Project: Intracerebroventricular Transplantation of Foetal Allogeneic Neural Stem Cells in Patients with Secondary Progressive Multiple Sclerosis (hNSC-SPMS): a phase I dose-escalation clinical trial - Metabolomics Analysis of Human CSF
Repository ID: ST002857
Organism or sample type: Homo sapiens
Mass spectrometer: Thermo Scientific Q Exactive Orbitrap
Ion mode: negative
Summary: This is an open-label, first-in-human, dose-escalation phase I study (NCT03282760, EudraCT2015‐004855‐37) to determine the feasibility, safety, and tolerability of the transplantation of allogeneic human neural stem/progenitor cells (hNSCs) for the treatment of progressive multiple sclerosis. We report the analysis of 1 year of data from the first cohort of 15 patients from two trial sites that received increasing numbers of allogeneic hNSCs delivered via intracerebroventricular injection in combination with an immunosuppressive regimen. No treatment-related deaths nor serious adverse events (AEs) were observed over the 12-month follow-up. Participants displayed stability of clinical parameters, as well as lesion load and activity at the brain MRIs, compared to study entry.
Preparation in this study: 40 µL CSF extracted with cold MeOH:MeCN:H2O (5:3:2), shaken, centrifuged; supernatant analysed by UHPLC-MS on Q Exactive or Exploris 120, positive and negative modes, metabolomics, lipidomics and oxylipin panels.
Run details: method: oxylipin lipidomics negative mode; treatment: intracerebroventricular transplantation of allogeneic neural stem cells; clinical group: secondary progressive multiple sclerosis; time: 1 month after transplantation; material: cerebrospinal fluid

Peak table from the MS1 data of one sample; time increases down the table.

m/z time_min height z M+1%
623.5642 0.66 2.9e5 - -
599.5988 0.66 2.3e5 - -
460.6935 0.66 2.0e5 - -
646.5521 0.66 1.5e5 - -
434.8545 0.67 3.2e5 - -
595.5830 0.67 2.9e5 - -
492.8131 0.67 2.9e5 - -
692.4819 0.67 2.9e5 - -
594.5847 0.67 2.8e5 - -
658.5555 0.67 2.7e5 - -
684.4944 0.67 2.3e5 - -
651.5465 0.67 2.1e5 - -
711.5011 0.67 2.0e5 - -
593.5862 0.67 1.9e5 - -
644.5531 0.67 1.7e5 - -
712.4999 0.67 1.7e5 - -
352.7621 0.67 1.5e5 - -
771.4564 0.67 1.4e5 - -
625.5612 0.67 3.1e5 1 48
260.9791 0.67 3.0e5 - -
596.5819 0.67 2.8e5 1 52
141.9176 0.67 2.4e5 - -
314.7941 0.67 2.4e5 - -
692.5270 0.67 2.3e5 - -
622.5656 0.67 2.2e5 - -
655.5393 0.67 2.2e5 - -
530.6315 0.67 2.2e5 - -
472.6728 0.67 2.1e5 - -
708.4812 0.67 2.0e5 - -
629.5767 0.67 2.0e5 - -
423.0736 0.67 2.0e5 - -
599.5549 0.67 1.9e5 - -
304.7649 0.67 1.9e5 - -
400.7379 0.67 1.7e5 - -
226.8156 0.67 1.6e5 - -
686.4926 0.67 1.6e5 - -
306.7623 0.67 1.6e5 - -
600.5973 0.67 1.6e5 - -
742.4528 0.67 1.5e5 - -
532.6290 0.67 1.2e5 - -
288.7691 0.68 3.1e5 - -
652.5443 0.68 2.9e5 - -
240.9815 0.68 2.8e5 - -
651.5223 0.68 2.8e5 - -
110.9246 0.68 2.8e5 - -
654.5407 0.68 2.6e5 - -
624.5841 0.68 2.6e5 - -
764.4433 0.68 2.5e5 - -
646.5283 0.68 2.5e5 - -
696.4766 0.68 2.5e5 - -
628.5363 0.68 2.5e5 1 50
670.6845 0.68 2.4e5 - -
657.5133 0.68 2.3e5 - -
632.5287 0.68 2.2e5 - -
404.6862 0.68 2.0e5 - -
656.5144 0.68 1.7e5 - -
770.4589 0.68 1.6e5 - -
655.5158 0.68 1.5e5 - -
730.6388 0.68 1.4e5 - -
631.5746 0.68 1.1e5 - -
732.4699 0.68 3.1e5 - -
464.6416 0.68 2.6e5 - -
514.6134 0.68 2.6e5 - -
674.5997 0.68 2.3e5 - -
741.4810 0.68 2.1e5 - -
614.7217 0.68 2.1e5 - -
763.4460 0.68 2.1e5 - -
110.8976 0.68 1.9e5 - -
683.5201 0.68 1.7e5 - -
593.5644 0.68 1.7e5 - -
147.9701 0.68 1.7e5 - -
670.6075 0.68 1.7e5 - -
185.9805 0.68 1.5e5 - -
398.6946 0.68 1.5e5 - -
552.6932 0.68 1.5e5 - -
524.6410 0.68 1.1e5 - -
588.5912 0.69 3.1e5 - -
456.6541 0.69 2.9e5 - -
638.5180 0.69 2.6e5 - -
256.8351 0.69 2.5e5 - -
144.9537 0.69 2.4e5 - -
634.5682 0.69 2.4e5 - -
248.9781 0.69 2.4e5 - -
672.5145 0.69 2.2e5 - -
587.5732 0.69 2.1e5 - -
248.8033 0.69 2.0e5 - -
501.0866 0.69 2.0e5 - -
254.8380 0.69 1.9e5 - -
681.5241 0.69 1.8e5 - -
658.5112 0.69 1.7e5 - -
218.0512 0.69 1.7e5 - -
702.5103 0.69 1.7e5 - -
597.5577 0.69 1.5e5 - -
642.5555 0.69 1.3e5 - -
131.8887 0.69 3.1e5 - -
795.4212 0.69 3.0e5 - -
438.8489 0.69 3.0e5 - -
707.4843 0.69 2.3e5 - -
340.7364 0.69 2.1e5 - -
108.9005 0.69 2.1e5 - -
408.8590 0.69 2.1e5 - -
410.8565 0.69 2.0e5 - -
494.7345 0.69 1.9e5 - -
316.7909 0.69 1.7e5 - -
732.5591 0.69 1.6e5 - -
728.6433 0.69 1.6e5 - -
312.7969 0.69 1.5e5 - -
721.1472 0.69 1.4e5 - -
392.7064 0.69 1.4e5 - -
256.0593 0.69 1.2e5 - -
616.6426 0.70 2.8e5 - -
767.4382 0.70 2.7e5 - -
194.9723 0.70 2.7e5 - -
582.5565 0.70 2.6e5 - -
612.6489 0.70 2.6e5 - -
115.0023 0.70 2.5e5 - -
510.6224 0.70 2.5e5 - -
247.0435 0.70 2.3e5 - -
144.9661 0.70 2.2e5 - -
112.9217 0.70 2.2e5 - -
186.9406 0.70 1.9e5 - -
247.0306 0.70 1.8e5 - -
382.1001 0.70 1.8e5 - -
598.5560 0.70 1.7e5 - -
163.0239 0.70 1.7e5 - -
232.9831 0.70 1.7e5 - -
392.8407 0.70 1.6e5 - -
412.7177 0.70 1.5e5 - -
706.4846 0.70 1.5e5 - -
162.9947 0.70 1.5e5 - -
162.9769 0.70 1.2e5 - -
105.0179 0.70 1.1e5 - -
588.5715 0.70 3.1e5 - -
592.5658 0.70 3.1e5 - -
246.8060 0.70 2.6e5 - -
237.0017 0.70 2.6e5 - -
500.7254 0.70 2.3e5 - -
436.7759 0.70 2.3e5 - -
508.7572 0.70 2.2e5 - -
330.9158 0.70 2.2e5 - -
566.7161 0.70 2.1e5 - -
624.6746 0.70 2.1e5 - -
672.6043 0.70 2.0e5 - -
326.8496 0.70 1.9e5 - -
446.8048 0.70 1.9e5 - -
285.0729 0.70 1.8e5 - -
368.8609 0.70 1.7e5 - -
561.5894 0.70 1.7e5 - -
350.9006 0.70 1.7e5 - -
690.4852 0.70 1.6e5 - -
730.5623 0.70 1.6e5 - -
719.1496 0.70 1.6e5 - -
386.8772 0.70 1.4e5 - -
222.9986 0.71 3.1e5 - -
612.7244 0.71 3.0e5 - -
195.0503 0.71 2.9e5 - -
622.6778 0.71 2.4e5 - -
279.0389 0.71 2.3e5 - -
145.0131 0.71 2.3e5 - -
448.8016 0.71 2.2e5 - -
672.6805 0.71 1.7e5 - -
274.9262 0.71 1.6e5 - -
257.0752 0.71 1.5e5 - -
627.5361 0.71 1.5e5 - -
199.0185 0.71 1.5e5 - -
754.5247 0.71 1.5e5 - -
146.0446 0.71 1.4e5 - -
398.8746 0.71 1.3e5 - -
388.8462 0.71 2.5e5 - -
209.0661 0.71 2.1e5 - -
149.0443 0.71 2.0e5 - -
334.8822 0.71 1.9e5 - -
115.0387 0.71 1.8e5 - -
151.0250 0.72 2.3e5 - -
131.0335 0.72 2.3e5 - -
120.0554 0.72 2.0e5 - -
600.7066 0.72 1.9e5 - -
650.6331 0.72 1.9e5 - -
340.9163 0.72 1.8e5 - -
708.5916 0.72 1.8e5 - -
480.7951 0.72 1.7e5 - -
478.7078 0.72 1.4e5 - -
238.9312 0.73 2.5e5 - -
412.8074 0.73 2.4e5 - -
540.7509 0.73 2.2e5 - -
598.7093 0.73 2.0e5 - -
534.7157 0.73 1.7e5 - -
482.7926 0.73 1.7e5 - -
656.6678 0.73 1.6e5 - -
706.5955 0.73 1.5e5 - -
416.8016 0.73 1.5e5 - -
134.0347 0.73 1.5e5 - -
148.0505 0.73 1.3e5 - -
538.7533 0.73 1.3e5 - -
206.9079 0.73 9.4e4 - -
151.0600 0.73 2.3e5 - -
150.0661 0.73 2.1e5 - -
658.6656 0.73 1.3e5 - -
130.9429 0.73 8.8e4 - -
597.5578 0.74 8.0e4 - -
